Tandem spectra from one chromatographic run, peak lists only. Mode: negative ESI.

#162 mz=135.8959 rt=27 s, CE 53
51.3884, 100.0
54.4883, 88.1
125.3751, 98.7

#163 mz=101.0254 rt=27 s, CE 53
69.6693, 100.0
73.6858, 87.8
74.2526, 79.3
85.6269, 96.9
98.3736, 90.9

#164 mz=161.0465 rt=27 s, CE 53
55.1115, 80.3
75.9386, 92.7
80.1969, 93.7
102.8705, 93.0
115.9785, 92.3
141.6477, 100.0
145.4550, 94.6
149.2739, 90.7

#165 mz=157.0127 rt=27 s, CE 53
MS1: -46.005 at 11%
50.9537, 83.3
67.0058, 89.0
73.9614, 100.0
128.0228, 98.4

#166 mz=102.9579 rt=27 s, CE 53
56.2514, 83.5
80.3916, 100.0
85.6658, 82.1
88.9989, 88.3

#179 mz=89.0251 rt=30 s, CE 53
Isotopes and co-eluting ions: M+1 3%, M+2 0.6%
71.0138, 3.2
87.0093, 2.2
89.0250, 100.0

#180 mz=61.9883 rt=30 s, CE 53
61.9883, 100.0

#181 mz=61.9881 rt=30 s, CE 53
61.9883, 100.0

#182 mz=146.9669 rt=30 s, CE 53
61.9882, 100.0

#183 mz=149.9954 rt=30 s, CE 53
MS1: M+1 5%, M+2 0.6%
99.0759, 39.7
104.9750, 41.2
106.0061, 100.0
149.9950, 92.8

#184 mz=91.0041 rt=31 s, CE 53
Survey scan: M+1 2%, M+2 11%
73.7479, 89.8
74.2757, 100.0

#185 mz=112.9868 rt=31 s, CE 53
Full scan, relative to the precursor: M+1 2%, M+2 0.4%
51.6796, 13.0
68.9959, 100.0
83.6533, 16.2

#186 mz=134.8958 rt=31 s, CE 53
99.9269, 72.0
102.0112, 15.8
129.9945, 16.6
134.8962, 100.0

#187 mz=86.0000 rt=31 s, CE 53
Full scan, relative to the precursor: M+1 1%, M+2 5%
56.0843, 19.1
61.3523, 18.3
77.0965, 22.1
85.9999, 100.0

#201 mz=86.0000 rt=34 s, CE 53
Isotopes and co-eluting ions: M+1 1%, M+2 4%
60.2772, 68.4
60.3510, 66.7
66.1622, 79.0
72.5711, 80.3
74.7774, 100.0

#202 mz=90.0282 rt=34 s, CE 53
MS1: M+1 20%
61.8774, 28.1
62.8318, 26.3
74.1271, 25.5
78.3028, 29.4
90.0285, 100.0

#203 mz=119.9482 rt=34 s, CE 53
61.1866, 3.9
61.9882, 100.0
81.1592, 4.6
81.5309, 5.5
87.4662, 4.4
101.0896, 5.3
109.8262, 4.8

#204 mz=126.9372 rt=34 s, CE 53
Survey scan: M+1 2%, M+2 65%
50.3574, 50.5
51.2532, 43.9
51.7667, 42.0
53.1497, 40.8
53.1528, 39.6
54.9446, 38.5
73.9958, 47.8
82.9466, 100.0
116.5280, 51.7

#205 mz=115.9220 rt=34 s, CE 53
51.2047, 67.9
51.2980, 85.6
54.8467, 72.9
70.9091, 94.1
76.8920, 100.0
95.3538, 91.0
99.9266, 98.8

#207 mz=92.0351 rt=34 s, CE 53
55.2711, 29.7
58.5322, 27.9
59.6689, 26.3
66.3167, 27.3
77.1485, 27.6
86.2730, 27.2
92.0353, 100.0

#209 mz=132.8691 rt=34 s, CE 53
54.1262, 26.1
57.4622, 26.4
63.6264, 24.7
72.0294, 26.1
92.5222, 28.2
108.1030, 29.2
132.8691, 100.0

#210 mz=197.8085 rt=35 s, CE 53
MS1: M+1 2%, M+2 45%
51.6324, 41.7
57.1594, 37.2
60.7968, 60.4
63.6335, 49.8
77.6043, 48.6
80.3704, 51.1
99.5457, 56.6
151.2464, 49.2
162.8405, 100.0
174.5323, 59.0

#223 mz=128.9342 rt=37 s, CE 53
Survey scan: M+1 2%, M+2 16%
57.1264, 75.8
59.0624, 68.0
85.9384, 100.0
91.9755, 99.3
98.6168, 67.5
107.3848, 84.7

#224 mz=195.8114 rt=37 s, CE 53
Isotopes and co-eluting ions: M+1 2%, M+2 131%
68.9841, 22.7
128.7992, 23.3
153.7575, 22.1
160.8431, 100.0
195.8121, 40.6

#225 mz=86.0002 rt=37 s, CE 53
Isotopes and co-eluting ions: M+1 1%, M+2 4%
54.5676, 88.3
63.3396, 93.4
71.1416, 95.9
73.6270, 100.0

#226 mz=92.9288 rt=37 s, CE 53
50.3915, 34.6
54.2541, 36.0
65.0145, 100.0
65.3076, 38.0
67.2386, 45.8
92.9293, 46.7

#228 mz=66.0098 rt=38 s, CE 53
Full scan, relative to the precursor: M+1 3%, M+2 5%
57.5079, 5.9
60.7191, 7.0
61.9128, 6.8
66.0097, 100.0

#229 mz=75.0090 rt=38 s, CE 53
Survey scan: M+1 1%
70.2756, 41.8
75.0091, 100.0

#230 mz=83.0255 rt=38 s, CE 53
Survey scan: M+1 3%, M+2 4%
53.3031, 33.6
54.1314, 33.2
83.0256, 100.0

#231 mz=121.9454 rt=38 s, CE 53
50.3082, 10.5
61.9882, 100.0
64.9473, 11.2
66.1026, 12.0
66.9749, 11.5
88.4971, 12.4
103.1912, 13.5
110.1663, 12.3

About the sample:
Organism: Rattus norvegicus
Acquired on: Thermo Q Exactive Orbitrap
Preparation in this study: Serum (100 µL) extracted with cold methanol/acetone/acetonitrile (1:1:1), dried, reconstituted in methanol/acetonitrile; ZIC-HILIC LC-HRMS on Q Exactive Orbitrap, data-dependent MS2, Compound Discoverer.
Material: serum
Health: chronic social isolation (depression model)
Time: 3 weeks treatment
Treatment: vehicle (saline)
Sample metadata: group: Chronic social isolation
Study: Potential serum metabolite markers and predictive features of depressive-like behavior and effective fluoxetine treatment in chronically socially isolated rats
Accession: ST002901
